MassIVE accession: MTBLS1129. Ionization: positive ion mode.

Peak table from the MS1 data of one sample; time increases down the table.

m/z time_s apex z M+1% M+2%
318.879 91 1.4e4 - - -
375.201 91 1.3e4 - - -
88.022 91 1.3e4 - - -
231.908 91 1.1e4 - - -
188.918 91 1.1e4 - - -
280.097 91 1.0e4 - - -
151.035 91 9.0e3 - - -
491.829 91 7.5e3 - - -
100.109 91 5.7e3 - - -
368.854 91 4.9e3 - - -
101.950 91 4.7e3 - - -
257.979 92 6.5e3 - - -
185.023 92 5.6e3 - - -
218.974 92 4.4e3 - - -
255.945 93 8.1e3 - - -
283.165 93 9.3e3 - - -
158.961 94 7.2e3 - - -
232.927 94 5.6e3 - - -
272.933 94 5.0e3 - - -
112.006 94 4.8e3 - - -
110.008 95 3.0e4 - - -
279.092 95 6.2e3 - - -
185.114 97 5.5e3 - - -
215.093 98 7.3e3 - - -
173.078 100 2.2e4 - - -
272.936 100 4.7e3 - - -
306.060 101 5.4e3 - - -
236.070 101 2.9e4 - - -
290.944 101 8.8e3 - - -
290.085 101 7.7e3 - - -
128.019 102 2.3e4 - - -
231.904 102 4.6e3 - - -
159.969 103 1.0e4 - - -
79.018 103 7.8e3 - - -
220.023 103 6.9e3 - - -
187.056 103 5.9e3 - - -
160.987 103 1.5e4 - - -
257.979 103 7.2e3 - - -
273.955 104 1.4e4 - - -
162.007 104 4.4e3 - - -
118.122 104 1.0e4 - - -
203.034 104 9.6e3 - - -
334.028 105 4.4e3 - - -
291.050 106 2.7e4 - - -
159.028 106 1.6e4 - - -
134.117 106 1.3e4 1 8 -
293.074 106 1.1e4 - - -
257.979 106 6.9e3 - - -
276.075 106 5.3e3 - - -
123.054 106 1.4e4 - - -
343.043 106 4.9e3 1 20 -
527.159 106 4.7e3 1 26 -
281.075 107 4.4e3 - - -
272.933 108 4.8e3 - - -
410.168 109 7.0e3 1 19 -
294.043 109 1.2e4 2 26 -
112.050 109 1.1e4 - - -
297.106 109 7.7e3 - - -
549.135 109 6.3e3 - - -
231.907 109 5.6e3 - - -
97.992 110 3.4e4 - - -
192.066 110 3.2e4 1 9 -
146.060 110 1.6e4 - - -
209.092 110 1.6e4 1 11 -
136.075 110 8.4e3 - - -
139.018 110 7.5e3 - - -
246.206 110 4.6e3 - - -
257.975 110 6.8e3 - - -
185.023 110 6.6e3 - - -
174.054 110 6.2e3 - - -
142.976 111 1.8e4 - - -
290.944 111 7.7e3 - - -
112.978 111 6.0e3 - - -
70.013 111 4.8e3 - - -
167.013 111 8.9e3 - - -
279.092 111 6.5e3 - - -
255.945 111 8.7e3 - - -
176.554 111 4.3e3 - - -
184.003 112 6.7e3 - - -
630.083 112 1.5e4 1 25 -
327.059 112 1.2e4 - - -
346.036 112 1.7e4 2 27 -
112.050 112 1.6e4 - - -
355.039 112 1.4e4 - - -
542.066 112 1.2e4 1 19 -
136.063 112 1.2e4 - - -
653.109 112 8.3e3 - - -
334.518 112 8.1e3 - - -
668.029 112 6.2e3 - - -
388.009 112 5.1e3 - - -
338.046 112 4.5e3 2 28 -
152.056 113 2.7e4 - - -
354.029 113 1.4e4 - - -
556.005 113 5.0e3 - - -
307.066 113 3.4e4 1 10 -
310.176 113 9.5e3 1 15 -
323.037 113 4.4e3 - - -
669.103 113 1.8e4 1 27 -
479.580 113 7.8e3 2 45 -
707.053 113 6.2e3 - - -
498.552 113 5.5e3 2 46 -
284.157 113 5.3e3 - - -
263.068 114 8.9e3 - - -
188.068 114 1.6e4 1 10 -
263.071 114 9.2e3 - - -
120.879 114 3.1e4 - - -
534.191 114 2.8e4 1 29 -
77.038 114 2.7e4 1 7 -
93.070 114 2.7e4 1 11 -
131.049 114 2.3e4 - - -
204.034 114 2.1e4 - - -
267.029 114 2.0e4 - - -
302.001 114 1.5e4 1 12 -
234.059 114 1.5e4 1 22 -
117.057 114 1.4e4 - - -
391.093 114 1.3e4 1 20 -
388.085 114 1.3e4 2 34 -
333.991 114 1.3e4 - - -
453.063 114 1.1e4 1 22 -
286.574 114 1.0e4 2 28 -
467.078 114 9.3e3 - - -
556.167 114 8.3e3 - - -
564.152 114 8.0e3 2 72 -
470.625 114 7.5e3 1 17 -
385.084 114 6.1e3 1 20 -
572.638 114 5.8e3 - - -
210.051 114 5.7e3 1 13 -
380.098 114 5.7e3 2 56 -
462.636 114 5.6e3 2 57 -
759.194 114 5.6e3 - - -
353.134 114 4.9e3 1 33 -
654.101 114 4.7e3 - - -
247.128 114 3.2e4 1 11 -
105.069 114 4.5e3 - - -
107.049 115 4.6e3 - - -
550.117 115 6.9e3 - - -
279.096 115 1.1e4 1 17 -
285.083 115 6.9e3 - - -
439.595 115 4.7e3 - - -
306.051 116 1.1e4 2 21 -
462.102 116 6.9e3 - - -
314.048 116 4.5e3 - - -
367.149 116 3.2e4 1 17 -
440.088 116 4.3e3 2 31 -
262.083 117 9.8e3 - - -
236.070 117 8.1e3 - - -
401.211 117 7.5e3 1 21 -
412.247 117 5.8e3 2 45 -
240.102 118 3.1e4 1 17 -
250.093 118 2.0e4 - - -
342.165 118 1.6e4 1 16 -
136.062 118 8.9e3 - - -
264.098 118 8.7e3 - - -
526.180 118 5.8e3 - - -
255.605 118 4.3e3 - - -
574.127 118 1.0e4 1 18 -
264.095 118 7.7e3 - - -
306.543 118 5.5e3 - - -
282.566 118 4.7e3 - - -
176.068 118 4.4e3 3 28 -
321.059 119 1.6e4 - - -
310.129 119 1.5e4 1 14 -
151.061 119 1.4e4 - - -
587.180 119 9.1e3 - - -
328.139 119 5.5e3 - - -
376.171 119 4.4e3 1 19 -
265.080 119 1.0e4 - - -
169.045 119 4.7e3 - - -
282.119 119 1.4e4 - - -
137.045 119 1.1e4 - - -
221.093 120 5.4e3 - - -
298.115 120 3.0e4 1 14 -
336.070 120 2.5e4 - - -
149.046 120 7.1e3 - - -
128.019 121 1.6e4 - - -
364.871 121 9.2e3 3 61 -
88.952 121 2.5e4 - - -
198.940 121 1.9e4 - - -
188.919 121 1.3e4 - - -
88.022 121 1.2e4 - - -
273.955 121 1.2e4 - - -
77.038 121 1.1e4 - - -
100.112 121 9.2e3 - - -
231.907 121 8.3e3 - - -
341.181 121 6.2e3 - - -
558.283 121 6.0e3 - - -
86.095 121 4.6e3 - - -
192.942 121 4.3e3 - - -
110.008 121 1.9e4 - - -
291.069 122 4.4e3 - - -
326.146 122 3.4e4 1 15 -
194.104 122 3.0e4 1 10 -
427.225 122 2.8e4 2 38 -
348.102 122 1.5e4 - - -
308.085 122 1.2e4 1 13 -
315.676 122 6.9e3 2 50 -
257.979 122 5.7e3 - - -
79.019 122 5.3e3 - - -
472.240 123 2.6e4 1 20 -
247.128 123 1.4e4 - - -
